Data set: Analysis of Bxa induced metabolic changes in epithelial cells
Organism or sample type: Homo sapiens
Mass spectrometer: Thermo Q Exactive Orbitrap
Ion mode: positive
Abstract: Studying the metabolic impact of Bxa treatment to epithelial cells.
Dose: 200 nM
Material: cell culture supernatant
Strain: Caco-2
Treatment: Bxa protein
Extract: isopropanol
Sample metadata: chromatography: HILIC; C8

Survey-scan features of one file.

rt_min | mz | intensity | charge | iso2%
8.77 | 410.924 | 1.8e4 | - | -
8.77 | 423.955 | 1.8e4 | - | -
8.77 | 82.537 | 4.7e4 | - | -
8.77 | 158.118 | 2.7e4 | - | -
8.77 | 382.941 | 2.2e4 | 1 | 43
8.77 | 311.971 | 1.9e4 | - | -
8.77 | 142.035 | 1.8e4 | - | -
8.77 | 74.530 | 1.7e4 | - | -
8.78 | 337.970 | 1.5e5 | 1 | 38
8.78 | 250.950 | 1.2e5 | 1 | 27
8.78 | 82.014 | 1.0e5 | 1 | -
8.78 | 286.959 | 3.6e4 | - | -
8.78 | 314.954 | 3.3e4 | - | -
8.78 | 309.975 | 2.3e4 | - | -
8.78 | 382.929 | 2.0e4 | - | -
8.79 | 224.990 | 1.1e5 | - | -
8.79 | 100.024 | 9.3e4 | 1 | 13
8.79 | 268.961 | 7.3e4 | - | -
8.79 | 123.080 | 6.7e4 | - | -
8.79 | 166.053 | 5.3e4 | - | -
8.79 | 291.977 | 4.4e4 | 1 | -
8.79 | 323.091 | 4.3e4 | 1 | -
8.79 | 355.980 | 2.9e4 | 1 | -
8.79 | 268.948 | 2.3e4 | - | -
8.79 | 270.958 | 2.1e4 | - | -
8.79 | 533.341 | 1.8e4 | 2 | -
8.79 | 124.041 | 1.8e4 | - | -
8.79 | 73.532 | 8.6e4 | - | -
8.79 | 364.931 | 4.6e4 | 1 | -
8.79 | 153.039 | 2.3e4 | - | -
8.80 | 215.051 | 3.7e4 | 1 | -
8.81 | 154.036 | 1.7e4 | - | -
8.81 | 269.961 | 1.7e4 | - | -
8.82 | 144.982 | 6.7e4 | - | -
8.83 | 158.027 | 8.7e4 | - | -
8.84 | 248.149 | 3.1e4 | - | -
8.84 | 163.133 | 1.2e5 | - | -
8.84 | 163.116 | 8.3e4 | - | -
8.85 | 141.066 | 3.9e4 | - | -
8.85 | 148.133 | 2.3e4 | - | -
8.87 | 73.532 | 4.1e4 | - | -
8.89 | 272.945 | 1.8e4 | - | -
8.91 | 167.013 | 6.3e4 | - | -
8.91 | 130.159 | 2.2e4 | - | -
8.93 | 302.135 | 2.8e4 | - | -
8.93 | 239.149 | 2.2e4 | - | -
8.94 | 167.013 | 1.5e5 | - | -
8.94 | 153.033 | 8.3e4 | - | -
8.97 | 266.928 | 6.2e4 | 1 | 14
8.97 | 257.977 | 2.9e4 | 1 | -
8.98 | 216.951 | 3.6e4 | - | -
8.99 | 158.027 | 9.7e4 | - | -
8.99 | 138.055 | 9.3e4 | 1 | -
8.99 | 296.046 | 6.9e4 | - | -
8.99 | 334.915 | 2.3e4 | - | -
8.99 | 250.988 | 1.7e4 | - | -
8.99 | 298.042 | 2.1e4 | - | -
9.00 | 241.964 | 2.7e4 | - | -
9.00 | 396.886 | 2.5e4 | - | -
9.00 | 168.016 | 1.7e4 | - | -
9.00 | 328.898 | 1.7e4 | - | -
9.01 | 81.520 | 4.9e4 | - | -
9.01 | 152.947 | 8.4e4 | - | -
9.02 | 245.150 | 6.6e4 | 1 | -
9.02 | 129.979 | 3.8e4 | - | -
9.02 | 97.991 | 2.3e4 | - | -
9.02 | 369.925 | 1.8e4 | - | -
9.02 | 273.917 | 1.8e4 | - | -
9.03 | 232.928 | 1.1e5 | 1 | -
9.03 | 214.918 | 1.5e5 | - | -
9.03 | 344.876 | 4.0e4 | - | -
9.03 | 474.834 | 2.0e4 | - | -
9.03 | 385.902 | 1.9e4 | - | -
9.03 | 362.886 | 1.7e4 | - | -
9.04 | 189.135 | 4.1e4 | 1 | -
9.04 | 70.013 | 2.4e4 | - | -
9.04 | 102.970 | 2.4e4 | - | -
9.06 | 156.042 | 4.9e4 | - | -
9.08 | 235.165 | 1.6e5 | 1 | -
9.08 | 156.042 | 8.1e4 | - | -
9.08 | 119.083 | 5.4e4 | 1 | -
9.10 | 202.039 | 5.5e4 | - | -
9.11 | 309.138 | 4.8e4 | 1 | 7
9.12 | 286.140 | 1.9e4 | - | -
9.13 | 162.112 | 1.4e5 | - | -
9.13 | 128.019 | 1.0e5 | - | -
9.13 | 139.098 | 2.9e4 | - | -
9.14 | 151.035 | 1.2e5 | - | -
9.14 | 255.047 | 2.0e4 | - | -
9.15 | 282.905 | 1.3e5 | - | -
9.16 | 350.893 | 5.0e4 | - | -
9.16 | 125.989 | 2.2e4 | - | -
9.16 | 171.085 | 2.1e4 | - | -
9.16 | 386.864 | 1.8e4 | - | -
9.16 | 296.046 | 8.0e4 | 1 | -
9.16 | 412.863 | 2.7e4 | - | -
9.18 | 265.177 | 1.3e5 | 1 | -
9.18 | 220.935 | 4.9e4 | - | -
9.18 | 144.982 | 6.2e4 | 1 | -
9.19 | 158.027 | 1.0e5 | - | -
9.19 | 480.851 | 2.0e4 | - | -
9.20 | 418.880 | 1.8e4 | - | -
9.21 | 288.922 | 2.8e4 | - | -
9.21 | 185.115 | 1.8e4 | - | -
9.22 | 163.133 | 1.3e5 | - | -
9.22 | 263.013 | 5.0e4 | 1 | 10
9.22 | 250.178 | 2.3e4 | - | -
9.22 | 300.960 | 2.2e4 | - | -
9.23 | 132.102 | 1.4e5 | - | -
9.23 | 307.148 | 4.5e4 | 1 | -
9.23 | 320.005 | 3.2e4 | - | -
9.23 | 296.989 | 2.5e4 | - | -
9.23 | 430.918 | 1.8e4 | - | -
9.24 | 203.081 | 1.1e5 | - | -
9.24 | 278.978 | 4.7e4 | - | -
9.24 | 142.097 | 1.7e4 | - | -
9.25 | 255.155 | 8.1e4 | 1 | -
9.26 | 277.137 | 1.3e5 | 1 | -
9.26 | 309.138 | 1.9e4 | - | -
9.27 | 367.183 | 5.8e4 | 1 | -
9.27 | 411.012 | 1.9e4 | - | -
9.28 | 281.054 | 5.5e4 | 1 | -
9.29 | 343.024 | 3.7e4 | - | -
9.29 | 219.083 | 3.0e4 | - | -
9.29 | 409.160 | 2.7e4 | - | -
9.29 | 157.170 | 2.3e4 | - | -
9.31 | 156.077 | 7.1e4 | - | -
9.31 | 130.097 | 1.7e5 | 1 | -
9.31 | 243.094 | 4.1e4 | - | -
9.31 | 213.066 | 2.4e4 | - | -
9.32 | 523.343 | 1.5e5 | 1 | -
9.32 | 116.071 | 1.2e5 | - | -
9.32 | 387.178 | 1.2e5 | 1 | -
9.32 | 545.325 | 6.9e4 | 1 | -
9.32 | 350.228 | 4.6e4 | - | -
9.32 | 158.117 | 4.1e4 | - | -
9.32 | 719.436 | 2.7e4 | - | -
9.32 | 158.092 | 1.8e5 | 1 | -
9.32 | 561.290 | 7.3e4 | 1 | -
9.32 | 179.090 | 5.4e4 | 1 | -
9.32 | 241.061 | 3.9e4 | 1 | -
9.32 | 697.454 | 3.5e4 | 1 | -
9.32 | 339.149 | 2.4e4 | 1 | -
9.32 | 735.401 | 2.4e4 | 1 | -
9.32 | 277.082 | 2.2e4 | - | -
9.33 | 132.077 | 2.5e4 | - | -
9.34 | 318.214 | 1.9e5 | 1 | -
9.34 | 398.169 | 1.7e4 | - | -
9.34 | 189.135 | 1.6e5 | - | -
9.34 | 157.108 | 5.5e4 | 1 | -
9.35 | 583.272 | 2.7e4 | - | -
9.35 | 145.105 | 3.0e4 | - | -
9.36 | 189.135 | 1.8e5 | 1 | -
9.36 | 203.081 | 6.8e4 | - | -
9.36 | 363.247 | 2.1e4 | - | -
9.36 | 437.258 | 4.8e4 | - | -
9.38 | 409.205 | 3.0e4 | - | -
9.38 | 148.043 | 2.2e4 | - | -
9.38 | 322.155 | 2.3e4 | - | -
9.38 | 542.247 | 2.2e4 | - | -
9.39 | 196.170 | 1.8e5 | - | -
9.39 | 84.960 | 1.5e5 | - | -
9.39 | 367.183 | 4.0e4 | 1 | -
9.39 | 368.136 | 3.2e4 | 1 | -
9.40 | 352.171 | 1.9e4 | - | -
9.40 | 374.153 | 1.7e4 | - | -
9.41 | 74.096 | 7.0e4 | - | -
9.43 | 607.269 | 3.0e4 | 1 | -
9.44 | 132.102 | 1.1e5 | - | -
9.44 | 304.138 | 7.1e4 | 2 | -
9.44 | 349.093 | 2.4e4 | - | -
9.44 | 240.029 | 1.4e5 | - | -
9.44 | 262.011 | 3.7e4 | - | -
9.45 | 175.115 | 5.3e4 | - | -
9.45 | 245.150 | 3.8e4 | - | -
9.45 | 323.982 | 1.7e4 | - | -
9.46 | 158.027 | 8.9e4 | - | -
9.46 | 74.096 | 8.6e4 | 1 | -
9.46 | 156.073 | 1.8e4 | - | -
9.46 | 203.081 | 9.7e4 | - | -
9.46 | 111.055 | 3.2e4 | - | -
9.47 | 200.041 | 3.5e4 | - | -
9.47 | 143.997 | 1.3e5 | - | -
9.47 | 221.124 | 2.8e4 | - | -
9.47 | 156.071 | 1.9e4 | - | -
9.48 | 157.074 | 3.8e4 | - | -
9.48 | 156.080 | 2.4e4 | - | -
9.48 | 296.046 | 1.7e4 | - | -
9.48 | 170.081 | 1.3e5 | - | -
9.48 | 217.050 | 3.4e4 | - | -
9.48 | 282.905 | 1.9e4 | - | -
9.49 | 628.279 | 1.8e4 | - | -
9.50 | 610.268 | 2.4e4 | - | -
9.50 | 115.087 | 6.9e4 | - | -
9.50 | 175.123 | 5.0e4 | - | -
9.51 | 571.257 | 3.3e4 | 1 | -
9.51 | 169.133 | 4.1e4 | 1 | -
9.51 | 340.130 | 2.9e4 | 1 | -
9.51 | 70.065 | 2.1e4 | - | -
9.52 | 175.124 | 3.6e4 | - | -
9.53 | 486.235 | 3.4e4 | 1 | -
9.53 | 508.217 | 2.7e4 | - | -
9.54 | 194.033 | 2.0e4 | - | -
9.54 | 515.218 | 1.8e4 | - | -
9.54 | 530.199 | 1.8e4 | - | -
9.54 | 203.150 | 1.7e4 | - | -
9.55 | 507.236 | 3.8e4 | - | -
9.55 | 156.073 | 2.1e4 | - | -
9.55 | 430.683 | 2.1e4 | - | -
9.55 | 492.745 | 1.7e4 | 2 | -
9.55 | 331.166 | 1.2e5 | 1 | -
9.55 | 226.086 | 2.0e4 | - | -
9.56 | 488.262 | 1.0e5 | 2 | -
9.56 | 667.341 | 6.3e4 | 1 | -
9.56 | 404.219 | 2.6e4 | 2 | -
9.56 | 353.148 | 2.4e4 | - | -
9.56 | 315.188 | 2.2e4 | - | -
9.56 | 418.218 | 1.8e4 | 2 | -
9.56 | 521.235 | 1.0e5 | 1 | -
9.56 | 510.244 | 8.9e4 | 2 | -
9.56 | 148.110 | 8.2e4 | 1 | -
9.56 | 645.359 | 7.4e4 | 1 | -
9.56 | 315.201 | 5.2e4 | 1 | -
9.56 | 415.210 | 4.9e4 | 2 | -
9.56 | 683.306 | 4.4e4 | 1 | -
9.56 | 185.069 | 3.7e4 | - | -
9.56 | 623.377 | 3.2e4 | 1 | -
9.56 | 518.227 | 3.1e4 | 2 | -
9.56 | 661.324 | 2.6e4 | 1 | -
9.56 | 477.773 | 2.2e4 | - | -
9.56 | 602.271 | 2.2e4 | 2 | -
9.56 | 215.088 | 1.9e4 | - | -
9.56 | 525.717 | 1.9e4 | - | -
9.56 | 112.076 | 1.8e4 | - | -
9.57 | 293.219 | 6.1e4 | 1 | -
9.57 | 499.755 | 4.9e4 | 2 | -
9.57 | 426.201 | 4.8e4 | 2 | -
9.57 | 689.322 | 4.1e4 | 1 | -
9.57 | 437.192 | 3.1e4 | - | -
9.57 | 580.289 | 2.6e4 | 2 | -
9.57 | 591.279 | 2.5e4 | 2 | -
9.57 | 521.737 | 2.1e4 | - | -
9.57 | 514.726 | 2.0e4 | 2 | -
9.58 | 191.077 | 1.1e5 | 1 | -
9.58 | 359.165 | 4.8e4 | 1 | -
9.58 | 337.183 | 2.9e4 | 1 | -
9.58 | 440.200 | 1.9e4 | - | -
9.58 | 149.119 | 1.8e4 | - | -
9.58 | 541.236 | 2.8e4 | - | -
9.59 | 147.117 | 4.2e4 | - | -
9.59 | 147.120 | 2.0e4 | - | -
9.59 | 74.096 | 6.0e4 | - | -
9.59 | 130.083 | 3.9e4 | - | -
9.59 | 156.081 | 1.7e4 | - | -
9.60 | 157.080 | 1.4e5 | - | -
9.60 | 147.118 | 2.3e4 | - | -
9.60 | 144.102 | 1.2e5 | - | -
9.60 | 559.246 | 2.1e4 | - | -
9.61 | 133.097 | 9.9e4 | - | -
9.64 | 309.166 | 1.7e4 | - | -
9.65 | 366.151 | 1.8e4 | 2 | -
9.65 | 291.185 | 7.9e4 | - | -
9.65 | 388.177 | 3.1e4 | 2 | -
9.66 | 175.115 | 2.9e4 | - | -
9.66 | 175.114 | 2.7e4 | - | -
9.66 | 246.156 | 2.1e4 | - | -
9.66 | 203.139 | 3.6e4 | - | -
9.67 | 158.027 | 9.4e4 | - | -
9.67 | 175.124 | 2.5e4 | - | -
9.68 | 110.071 | 1.4e5 | - | -
9.68 | 132.102 | 1.2e5 | - | -
9.69 | 253.047 | 3.9e4 | - | -
9.70 | 292.198 | 6.2e4 | 1 | -
9.70 | 191.139 | 3.8e4 | 1 | -
9.70 | 74.096 | 9.5e4 | 1 | -
9.70 | 147.077 | 2.5e4 | - | -
9.71 | 158.027 | 9.7e4 | - | -
9.71 | 315.018 | 2.0e4 | - | -
9.72 | 321.035 | 1.9e4 | - | -
9.72 | 152.071 | 1.7e4 | - | -
9.73 | 255.944 | 2.6e4 | - | -
9.73 | 188.139 | 1.8e4 | - | -
9.74 | 170.081 | 1.4e5 | - | -
9.74 | 140.962 | 1.9e4 | - | -
9.74 | 438.379 | 2.1e4 | - | -
9.74 | 250.178 | 1.7e4 | - | -
9.75 | 163.133 | 1.2e5 | - | -
9.75 | 203.081 | 1.1e5 | - | -
9.75 | 158.027 | 1.0e5 | - | -
9.75 | 143.997 | 9.6e4 | - | -
9.75 | 296.046 | 4.5e4 | - | -
9.77 | 257.197 | 1.8e4 | - | -
9.78 | 158.027 | 8.9e4 | - | -
9.78 | 266.110 | 1.5e5 | - | -
9.81 | 266.459 | 2.1e4 | - | -
9.81 | 263.775 | 2.1e4 | - | -
9.82 | 74.096 | 6.6e4 | - | -
9.82 | 81.045 | 4.2e4 | - | -
9.82 | 178.086 | 4.7e4 | 1 | -
9.82 | 163.098 | 3.6e4 | - | -
9.82 | 123.068 | 3.2e4 | - | -
9.82 | 265.375 | 2.1e4 | - | -
9.82 | 173.454 | 1.7e4 | - | -
9.83 | 264.847 | 1.9e4 | 3 | -
9.83 | 266.105 | 4.9e4 | - | -
9.83 | 382.191 | 2.0e4 | - | -
9.84 | 130.086 | 1.1e5 | - | -
9.84 | 267.127 | 1.8e4 | - | -
9.85 | 161.128 | 1.1e5 | - | -
9.85 | 170.118 | 4.5e4 | - | -
9.86 | 196.170 | 1.7e5 | - | -
9.87 | 156.077 | 1.6e5 | - | -
9.88 | 266.110 | 1.8e5 | - | -
9.88 | 161.128 | 1.4e5 | 1 | -
9.89 | 147.113 | 1.6e5 | - | -
9.90 | 156.077 | 1.6e5 | - | -
9.90 | 203.081 | 9.9e4 | - | -
9.91 | 132.102 | 1.1e5 | - | -
9.91 | 84.960 | 9.8e4 | - | -
9.91 | 241.155 | 7.8e4 | 1 | -
9.91 | 467.695 | 5.5e4 | 2 | -
9.91 | 110.071 | 1.8e4 | - | -
9.92 | 158.027 | 1.1e5 | - | -
9.92 | 458.690 | 3.2e4 | - | -
9.94 | 204.147 | 2.3e4 | - | -
9.95 | 156.077 | 1.7e5 | - | -
9.95 | 170.081 | 1.4e5 | - | -
9.96 | 132.102 | 1.1e5 | - | -
9.96 | 152.071 | 2.2e4 | - | -
9.96 | 158.027 | 1.3e5 | - | -
9.96 | 84.960 | 1.0e5 | - | -
9.98 | 249.096 | 2.4e4 | - | -
10.00 | 158.027 | 1.1e5 | - | -
10.02 | 171.149 | 9.2e4 | 1 | -
10.03 | 510.194 | 1.8e4 | 2 | -
10.04 | 282.905 | 3.2e4 | - | -
10.04 | 526.432 | 2.3e4 | - | -
10.06 | 170.081 | 1.3e5 | - | -
10.06 | 132.102 | 1.2e5 | - | -
10.07 | 158.027 | 1.2e5 | - | -
10.07 | 144.982 | 5.2e4 | - | -
10.07 | 178.086 | 2.6e4 | - | -
10.08 | 132.102 | 1.1e5 | - | -
10.11 | 350.893 | 1.8e4 | - | -
10.11 | 317.325 | 2.4e4 | - | -
10.13 | 438.379 | 2.4e4 | - | -
10.14 | 482.405 | 2.9e4 | - | -
10.15 | 170.081 | 1.3e5 | - | -
10.15 | 651.300 | 1.7e4 | - | -
10.15 | 148.097 | 1.7e4 | - | -
10.18 | 124.087 | 2.2e4 | - | -
10.19 | 170.081 | 1.1e5 | - | -
10.20 | 118.065 | 4.8e4 | - | -
10.21 | 228.196 | 4.4e4 | - | -
10.22 | 122.081 | 4.4e4 | - | -
10.22 | 185.115 | 2.0e4 | - | -
10.22 | 132.102 | 1.2e5 | - | -
10.22 | 296.046 | 8.8e4 | - | -
10.22 | 144.982 | 5.2e4 | - | -
10.22 | 166.086 | 3.9e4 | - | -
10.23 | 220.935 | 4.3e4 | - | -
10.23 | 570.458 | 1.8e4 | - | -
10.23 | 74.096 | 1.1e5 | - | -
10.24 | 170.092 | 1.4e5 | - | -
10.26 | 330.300 | 2.6e4 | - | -
10.26 | 132.102 | 1.2e5 | - | -
10.27 | 152.947 | 3.0e4 | - | -
10.27 | 170.081 | 1.2e5 | - | -
10.28 | 316.321 | 1.1e5 | - | -
10.30 | 175.119 | 1.0e5 | - | -
10.31 | 288.922 | 4.2e4 | - | -
10.32 | 491.247 | 2.5e4 | 1 | -
10.33 | 289.293 | 5.3e4 | - | -
10.33 | 128.071 | 4.5e4 | - | -
10.34 | 262.180 | 3.1e4 | - | -
10.35 | 163.133 | 1.5e5 | - | -
10.35 | 144.982 | 6.1e4 | - | -
10.35 | 223.988 | 2.6e4 | - | -
10.36 | 229.155 | 1.9e5 | 1 | -
10.37 | 170.081 | 1.1e5 | - | -
10.38 | 158.027 | 1.4e5 | - | -
10.42 | 170.081 | 1.1e5 | - | -
10.42 | 252.144 | 2.2e4 | - | -
10.43 | 132.102 | 1.1e5 | - | -
10.43 | 604.255 | 3.2e4 | - | -
10.44 | 292.643 | 3.3e4 | - | -
10.45 | 177.123 | 1.7e4 | - | -
10.45 | 301.648 | 4.3e4 | 2 | -
10.49 | 176.092 | 1.9e4 | - | -
10.50 | 163.133 | 1.2e5 | - | -
10.50 | 74.096 | 1.0e5 | - | -
10.50 | 307.653 | 3.9e4 | 2 | -
10.50 | 84.960 | 7.3e4 | - | -
10.50 | 113.107 | 4.6e4 | - | -
10.50 | 140.068 | 1.9e4 | - | -
10.53 | 158.027 | 1.2e5 | - | -
10.54 | 170.081 | 9.2e4 | - | -
10.56 | 344.143 | 2.0e4 | 2 | -
10.57 | 342.063 | 2.3e4 | - | -
10.57 | 685.282 | 6.5e4 | 1 | -
